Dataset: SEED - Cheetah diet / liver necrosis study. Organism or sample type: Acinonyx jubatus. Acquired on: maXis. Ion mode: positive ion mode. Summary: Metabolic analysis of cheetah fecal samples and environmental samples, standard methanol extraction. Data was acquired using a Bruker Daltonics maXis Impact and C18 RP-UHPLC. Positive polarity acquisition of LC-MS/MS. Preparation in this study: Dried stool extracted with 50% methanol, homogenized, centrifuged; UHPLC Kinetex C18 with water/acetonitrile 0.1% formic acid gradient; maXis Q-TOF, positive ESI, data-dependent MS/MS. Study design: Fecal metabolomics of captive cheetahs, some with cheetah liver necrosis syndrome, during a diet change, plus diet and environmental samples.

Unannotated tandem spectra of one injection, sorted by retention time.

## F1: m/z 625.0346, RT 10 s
* 393.9698,2.7%
* 413.9777,1.7%
* 415.9742,1.4%
* 455.9876,2.3%
* 475.9953,2.5%
* 477.9899,4.9%
* 540.0060,12.2%
* 558.0174,3.7%
* 622.0287,100.0%
* 623.0316,17.0%

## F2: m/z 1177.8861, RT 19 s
* 339.2706,5.2%
* 357.2794,100.0%
* 358.2825,26.7%
* 359.2799,3.2%
* 375.2919,12.3%
* 376.2941,4.4%
* 393.3032,1.9%
* 767.5907,1.7%
* 785.5893,8.1%
* 786.5931,5.1%

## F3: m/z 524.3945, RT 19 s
* 86.0962,34.6%
* 130.0852,3.2%
* 132.1020,100.0%
* 133.1045,6.3%
* 134.0189,5.3%
* 437.2628,5.7%
* 477.2894,5.0%
* 479.3081,10.5%
* 521.3450,4.0%
* 522.5977,8.6%

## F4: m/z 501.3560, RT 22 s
* 146.1197,4.0%
* 154.0830,9.7%
* 207.1005,4.0%
* 210.1169,5.0%
* 433.2629,9.5%
* 437.2773,4.2%
* 451.2877,6.7%
* 499.2872,5.1%
* 499.3506,15.6%
* 501.3546,100.0%

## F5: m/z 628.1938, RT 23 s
* 223.0639,57.8%
* 225.0442,24.4%
* 281.0514,23.1%
* 285.0096,38.3%
* 299.0624,44.3%
* 355.0701,100.0%
* 356.0703,39.4%
* 357.0690,19.5%
* 359.0284,24.0%
* 371.1015,19.0%

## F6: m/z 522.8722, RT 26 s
* 109.0248,6.1%
* 146.1168,100.0%
* 168.0993,25.9%
* 175.1337,5.3%
* 230.0732,5.3%
* 245.0457,12.0%
* 248.0792,8.6%
* 309.2801,4.9%
* 447.2942,5.7%
* 505.3267,5.8%

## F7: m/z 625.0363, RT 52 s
* 393.9701,3.0%
* 413.9776,1.6%
* 415.9709,1.7%
* 455.9875,2.4%
* 475.9947,2.6%
* 477.9888,3.9%
* 540.0060,11.7%
* 558.0174,3.8%
* 622.0289,100.0%
* 623.0323,18.4%

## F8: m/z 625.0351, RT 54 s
* 393.9711,2.6%
* 413.9774,1.7%
* 455.9864,2.2%
* 475.9951,2.7%
* 477.9895,4.2%
* 540.0068,10.8%
* 541.0101,1.8%
* 558.0173,3.2%
* 622.0286,100.0%
* 623.0317,17.7%

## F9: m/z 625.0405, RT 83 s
* 393.9715,2.5%
* 413.9773,1.8%
* 455.9871,2.2%
* 475.9941,2.4%
* 477.9897,5.1%
* 540.0067,11.4%
* 541.0079,1.6%
* 558.0165,3.3%
* 622.0287,100.0%
* 623.0321,18.2%

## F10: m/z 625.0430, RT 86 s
* 331.9544,1.7%
* 393.9714,2.8%
* 413.9776,1.4%
* 455.9877,2.2%
* 475.9949,2.2%
* 477.9904,4.6%
* 540.0060,11.3%
* 558.0173,3.7%
* 622.0290,100.0%
* 623.0321,16.7%

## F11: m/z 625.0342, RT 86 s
* 393.9724,3.2%
* 413.9769,2.1%
* 415.9727,1.7%
* 455.9885,2.3%
* 475.9937,2.7%
* 477.9898,4.6%
* 540.0060,13.1%
* 558.0169,4.4%
* 622.0289,100.0%
* 623.0323,17.6%

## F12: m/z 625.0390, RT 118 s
* 393.9716,2.7%
* 415.9726,1.6%
* 455.9890,2.1%
* 475.9946,2.6%
* 477.9895,4.2%
* 540.0064,11.8%
* 541.0109,1.7%
* 558.0165,3.6%
* 622.0289,100.0%
* 623.0312,18.5%

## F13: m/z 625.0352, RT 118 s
* 393.9708,2.7%
* 413.9786,1.7%
* 415.9738,1.6%
* 455.9879,2.3%
* 475.9945,2.7%
* 477.9902,4.1%
* 540.0059,11.8%
* 558.0161,3.5%
* 622.0286,100.0%
* 623.0319,17.1%

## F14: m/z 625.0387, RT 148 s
* 393.9713,2.6%
* 413.9767,1.9%
* 415.9726,1.8%
* 455.9895,2.6%
* 475.9937,2.7%
* 477.9898,4.9%
* 540.0065,12.5%
* 558.0177,3.6%
* 622.0291,100.0%
* 623.0311,17.1%

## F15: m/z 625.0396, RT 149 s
* 331.9551,2.0%
* 393.9718,3.0%
* 415.9737,1.8%
* 455.9880,2.3%
* 475.9955,2.8%
* 477.9900,4.6%
* 540.0069,12.6%
* 558.0168,3.9%
* 622.0291,100.0%
* 623.0328,16.6%

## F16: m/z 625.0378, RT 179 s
* 393.9716,2.8%
* 413.9778,2.0%
* 455.9888,3.1%
* 475.9938,3.1%
* 477.9900,5.2%
* 540.0076,13.2%
* 541.0091,2.0%
* 558.0187,4.2%
* 622.0291,100.0%
* 623.0320,18.2%

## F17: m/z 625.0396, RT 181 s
* 393.9724,2.2%
* 413.9777,1.6%
* 455.9887,2.2%
* 475.9945,2.3%
* 477.9895,4.9%
* 540.0064,12.0%
* 541.0112,1.5%
* 558.0164,3.4%
* 622.0287,100.0%
* 623.0327,18.0%

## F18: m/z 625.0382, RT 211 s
* 393.9720,2.3%
* 413.9771,1.5%
* 415.9723,1.9%
* 455.9880,1.7%
* 475.9945,2.1%
* 477.9894,3.9%
* 540.0059,11.3%
* 558.0156,3.4%
* 622.0287,100.0%
* 623.0319,17.7%

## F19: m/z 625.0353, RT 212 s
* 393.9710,2.5%
* 413.9791,1.5%
* 415.9746,1.7%
* 455.9871,2.5%
* 475.9941,2.6%
* 477.9897,4.6%
* 540.0070,11.9%
* 558.0181,3.4%
* 622.0289,100.0%
* 623.0317,18.5%

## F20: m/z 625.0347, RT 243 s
* 393.9707,2.5%
* 413.9771,1.7%
* 455.9888,2.1%
* 475.9943,2.5%
* 477.9900,4.7%
* 540.0067,12.0%
* 541.0098,1.7%
* 558.0165,3.4%
* 622.0293,100.0%
* 623.0324,17.8%

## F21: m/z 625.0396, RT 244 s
* 393.9714,2.6%
* 413.9762,1.8%
* 455.9882,2.3%
* 475.9929,2.5%
* 477.9896,4.0%
* 540.0066,12.1%
* 541.0087,1.7%
* 558.0172,3.5%
* 622.0287,100.0%
* 623.0328,17.5%

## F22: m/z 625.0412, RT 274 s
* 331.9549,1.9%
* 393.9711,3.0%
* 415.9734,1.7%
* 455.9882,2.2%
* 475.9948,2.5%
* 477.9893,5.1%
* 540.0070,12.3%
* 558.0187,3.8%
* 622.0294,100.0%
* 623.0322,17.8%

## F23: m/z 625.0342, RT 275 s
* 393.9721,2.3%
* 413.9782,1.7%
* 415.9731,1.6%
* 455.9882,2.2%
* 475.9960,2.4%
* 477.9897,4.7%
* 540.0057,11.9%
* 558.0148,3.5%
* 622.0289,100.0%
* 623.0317,17.0%

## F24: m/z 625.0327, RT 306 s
* 393.9707,2.7%
* 415.9736,1.8%
* 455.9876,1.9%
* 475.9935,2.6%
* 477.9897,4.7%
* 540.0074,12.4%
* 541.0088,1.9%
* 558.0168,3.3%
* 622.0288,100.0%
* 623.0317,17.1%

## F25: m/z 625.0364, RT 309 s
* 393.9718,3.0%
* 415.9736,1.6%
* 455.9882,2.8%
* 475.9935,2.6%
* 477.9905,3.9%
* 540.0065,11.5%
* 541.0097,1.6%
* 558.0180,3.8%
* 622.0288,100.0%
* 623.0319,17.3%

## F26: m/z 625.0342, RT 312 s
* 393.9693,2.5%
* 413.9753,1.7%
* 455.9872,2.0%
* 475.9949,2.3%
* 477.9910,4.6%
* 540.0064,11.2%
* 541.0090,1.6%
* 558.0172,3.5%
* 622.0287,100.0%
* 623.0318,17.3%

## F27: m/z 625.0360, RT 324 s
* 393.9698,1.9%
* 415.9719,1.4%
* 455.9872,2.1%
* 475.9949,2.4%
* 477.9894,4.2%
* 540.0067,11.7%
* 541.0080,1.7%
* 558.0189,3.8%
* 622.0284,100.0%
* 623.0313,16.6%

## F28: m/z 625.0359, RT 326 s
* 393.9710,2.3%
* 413.9764,1.6%
* 415.9711,1.6%
* 455.9881,2.2%
* 475.9945,2.4%
* 477.9898,4.0%
* 540.0063,11.3%
* 558.0172,3.7%
* 622.0290,100.0%
* 623.0315,17.3%

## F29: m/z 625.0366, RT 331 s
* 331.9543,1.5%
* 393.9712,2.1%
* 413.9786,1.5%
* 455.9874,2.0%
* 475.9930,2.3%
* 477.9908,4.4%
* 540.0061,11.5%
* 558.0182,3.2%
* 622.0286,100.0%
* 623.0311,16.7%

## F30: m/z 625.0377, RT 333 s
* 331.9543,1.6%
* 393.9710,2.4%
* 415.9730,1.6%
* 455.9873,2.2%
* 475.9953,2.5%
* 477.9899,4.5%
* 540.0061,12.1%
* 558.0159,4.2%
* 622.0283,100.0%
* 623.0308,17.5%

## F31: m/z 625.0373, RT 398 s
* 393.9712,2.1%
* 415.9730,1.6%
* 455.9874,1.8%
* 475.9946,2.1%
* 477.9901,4.0%
* 540.0064,10.4%
* 541.0082,1.7%
* 558.0168,3.4%
* 622.0288,100.0%
* 623.0311,17.4%

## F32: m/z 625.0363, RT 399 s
* 393.9720,3.0%
* 413.9778,1.6%
* 415.9726,1.8%
* 455.9894,2.3%
* 475.9940,2.4%
* 477.9898,4.9%
* 540.0068,12.4%
* 558.0164,4.0%
* 622.0291,100.0%
* 623.0317,17.9%

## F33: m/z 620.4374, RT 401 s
* 331.9560,9.6%
* 393.9723,24.5%
* 413.9776,16.9%
* 415.9729,11.8%
* 455.9857,16.3%
* 475.9946,22.9%
* 477.9895,38.5%
* 540.0065,100.0%
* 541.0076,10.4%
* 558.0176,31.0%

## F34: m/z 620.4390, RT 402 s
* 331.9543,13.4%
* 393.9716,19.5%
* 413.9790,12.9%
* 415.9716,12.2%
* 455.9881,14.6%
* 475.9938,19.4%
* 477.9883,33.8%
* 540.0063,100.0%
* 541.0089,12.3%
* 558.0172,29.0%

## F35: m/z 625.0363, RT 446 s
* 393.9713,2.5%
* 415.9748,1.9%
* 455.9892,2.1%
* 475.9939,2.5%
* 477.9897,4.2%
* 540.0068,12.7%
* 541.0071,1.6%
* 558.0192,3.9%
* 622.0292,100.0%
* 623.0317,17.8%

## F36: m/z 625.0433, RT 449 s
* 393.9699,2.2%
* 413.9768,1.5%
* 455.9889,2.0%
* 475.9946,2.4%
* 477.9904,4.2%
* 540.0070,11.2%
* 541.0131,1.5%
* 558.0184,3.4%
* 622.0288,100.0%
* 623.0318,18.0%

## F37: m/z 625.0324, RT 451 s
* 393.9712,3.1%
* 413.9776,1.7%
* 455.9883,2.3%
* 475.9944,2.8%
* 477.9898,4.2%
* 540.0060,11.1%
* 541.0100,1.7%
* 558.0183,4.4%
* 622.0290,100.0%
* 623.0323,18.2%

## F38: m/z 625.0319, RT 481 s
* 331.9546,1.4%
* 393.9709,2.7%
* 415.9724,1.6%
* 455.9871,2.0%
* 475.9949,2.4%
* 477.9908,4.1%
* 540.0061,12.6%
* 558.0170,3.5%
* 622.0289,100.0%
* 623.0322,17.1%

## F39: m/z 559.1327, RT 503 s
* 223.0628,5.9%
* 225.0619,4.0%
* 227.0463,3.9%
* 299.0660,4.8%
* 300.0625,3.2%
* 301.0584,3.6%
* 356.0721,5.3%
* 357.0705,12.2%
* 358.0645,3.5%
* 559.1295,100.0%

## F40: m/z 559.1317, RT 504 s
* 223.0641,9.3%
* 224.0666,5.0%
* 225.0583,4.0%
* 227.0406,4.2%
* 268.9949,3.3%
* 286.0113,3.8%
* 301.0602,6.1%
* 357.0685,10.5%
* 358.0685,4.9%
* 559.1303,100.0%

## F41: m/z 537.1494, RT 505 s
* 223.0645,79.9%
* 225.0427,44.3%
* 266.9982,51.3%
* 281.0500,37.4%
* 285.0110,74.1%
* 299.0632,54.8%
* 355.0691,100.0%
* 356.0708,44.7%
* 357.0684,25.6%
* 371.0996,21.2%

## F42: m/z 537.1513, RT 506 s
* 207.0320,20.2%
* 223.0628,50.9%
* 225.0457,34.8%
* 266.9992,27.4%
* 281.0515,23.3%
* 285.0115,66.1%
* 299.0604,53.4%
* 300.0647,21.2%
* 355.0698,100.0%
* 356.0695,44.0%

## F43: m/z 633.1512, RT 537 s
* 223.0635,4.5%
* 224.0634,3.9%
* 225.0588,4.0%
* 285.0050,6.3%
* 287.0070,4.9%
* 301.0580,4.4%
* 355.0683,7.9%
* 356.0700,4.7%
* 357.0723,14.4%
* 633.1506,100.0%

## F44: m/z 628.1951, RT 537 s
* 223.0640,55.6%
* 225.0451,19.3%
* 266.9996,21.6%
* 281.0526,26.6%
* 285.0106,30.5%
* 299.0621,42.1%
* 355.0710,100.0%
* 356.0703,40.4%
* 359.0308,19.7%
* 371.1024,25.7%

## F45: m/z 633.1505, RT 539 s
* 223.0644,6.6%
* 225.0634,5.1%
* 285.0107,5.4%
* 300.0629,5.4%
* 301.0603,4.7%
* 355.0707,6.8%
* 356.0735,9.1%
* 357.0687,12.7%
* 358.0722,6.6%
* 633.1500,100.0%

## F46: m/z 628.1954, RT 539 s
* 223.0633,47.5%
* 225.0444,20.5%
* 267.0002,17.2%
* 281.0507,17.2%
* 285.0105,30.8%
* 299.0632,42.1%
* 355.0703,100.0%
* 356.0697,30.5%
* 357.0692,26.8%
* 359.0289,24.4%

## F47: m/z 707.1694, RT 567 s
* 223.0639,3.3%
* 225.0607,3.0%
* 299.0639,4.0%
* 355.0718,3.7%
* 356.0703,5.0%
* 357.0696,7.8%
* 359.0299,3.0%
* 373.0969,3.5%
* 431.0831,2.8%
* 707.1694,100.0%

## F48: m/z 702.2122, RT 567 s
* 223.0625,42.2%
* 281.0505,20.7%
* 285.0098,23.0%
* 299.0614,39.0%
* 341.0182,18.5%
* 355.0690,100.0%
* 356.0701,32.4%
* 359.0281,23.8%
* 371.1021,28.8%
* 429.0895,20.3%

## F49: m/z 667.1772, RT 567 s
* 149.0456,31.4%
* 225.0427,25.4%
* 239.0960,24.7%
* 285.0091,27.4%
* 311.2936,47.6%
* 341.0185,48.5%
* 342.0194,27.0%
* 355.0709,48.0%
* 359.0289,100.0%
* 360.0297,33.6%

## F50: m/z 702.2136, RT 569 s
* 223.0642,46.8%
* 281.0520,26.5%
* 285.0122,28.9%
* 299.0620,45.2%
* 341.0175,21.5%
* 355.0702,100.0%
* 356.0704,35.4%
* 359.0299,36.9%
* 371.1024,42.2%
* 429.0879,22.9%

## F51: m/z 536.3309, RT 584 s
* 253.0428,47.4%
* 281.2968,15.6%
* 282.2807,100.0%
* 283.2839,16.5%
* 299.3073,19.9%
* 309.1071,71.4%
* 310.1055,14.7%
* 365.1698,72.8%
* 366.1683,18.4%
* 499.2776,17.2%

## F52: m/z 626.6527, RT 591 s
* 331.9513,4.4%
* 456.9876,4.6%
* 478.9995,4.3%
* 541.0117,14.2%
* 542.0132,7.6%
* 559.0263,7.0%
* 560.0242,4.3%
* 623.0318,100.0%
* 624.0328,70.1%
* 625.0362,10.4%

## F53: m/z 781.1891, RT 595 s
* 223.0632,6.1%
* 299.0632,6.1%
* 300.0634,5.0%
* 355.0718,11.9%
* 356.0716,10.3%
* 357.0686,12.5%
* 358.0732,4.7%
* 359.0313,5.0%
* 361.0232,4.6%
* 781.1884,100.0%

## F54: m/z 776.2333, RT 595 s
* 223.0638,25.1%
* 281.0505,18.2%
* 285.0108,18.8%
* 299.0623,41.2%
* 355.0710,100.0%
* 356.0706,37.6%
* 357.0682,22.3%
* 359.0305,27.5%
* 371.1027,36.9%
* 429.0895,22.9%

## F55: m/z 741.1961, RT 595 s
* 149.0456,36.1%
* 167.0548,23.8%
* 239.0944,27.9%
* 281.0511,45.4%
* 299.0620,100.0%
* 300.0617,21.5%
* 341.0194,25.9%
* 355.0689,24.0%
* 359.0301,45.0%
* 415.0364,24.7%

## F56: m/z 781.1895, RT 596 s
* 223.0634,6.8%
* 281.0543,6.8%
* 285.0113,5.8%
* 299.0627,8.7%
* 355.0710,20.2%
* 356.0702,14.4%
* 357.0701,15.2%
* 359.0293,7.4%
* 361.0241,7.2%
* 781.1893,100.0%

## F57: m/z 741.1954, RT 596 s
* 149.0448,36.9%
* 167.0549,23.5%
* 239.0960,23.8%
* 281.0523,55.5%
* 299.0622,100.0%
* 300.0623,19.8%
* 341.0177,33.2%
* 355.0712,31.2%
* 359.0302,48.9%
* 415.0374,27.8%

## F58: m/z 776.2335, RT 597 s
* 223.0636,29.8%
* 281.0515,13.2%
* 285.0111,17.9%
* 299.0635,37.7%
* 341.0176,12.9%
* 355.0709,100.0%
* 356.0736,29.2%
* 357.0686,19.0%
* 359.0276,26.9%
* 371.1017,30.7%

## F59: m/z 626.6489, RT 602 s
* 190.9014,5.9%
* 393.9753,5.9%
* 477.9920,7.0%
* 478.9900,7.0%
* 541.0072,17.8%
* 542.0139,7.3%
* 622.0311,5.9%
* 623.0318,100.0%
* 624.0346,65.5%
* 625.0331,6.2%

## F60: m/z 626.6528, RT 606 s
* 394.9722,4.5%
* 456.9893,4.2%
* 478.9966,7.3%
* 541.0078,15.5%
* 542.0132,9.9%
* 559.0180,5.0%
* 622.0224,4.2%
* 623.0322,100.0%
* 624.0324,81.2%
* 625.0374,12.5%
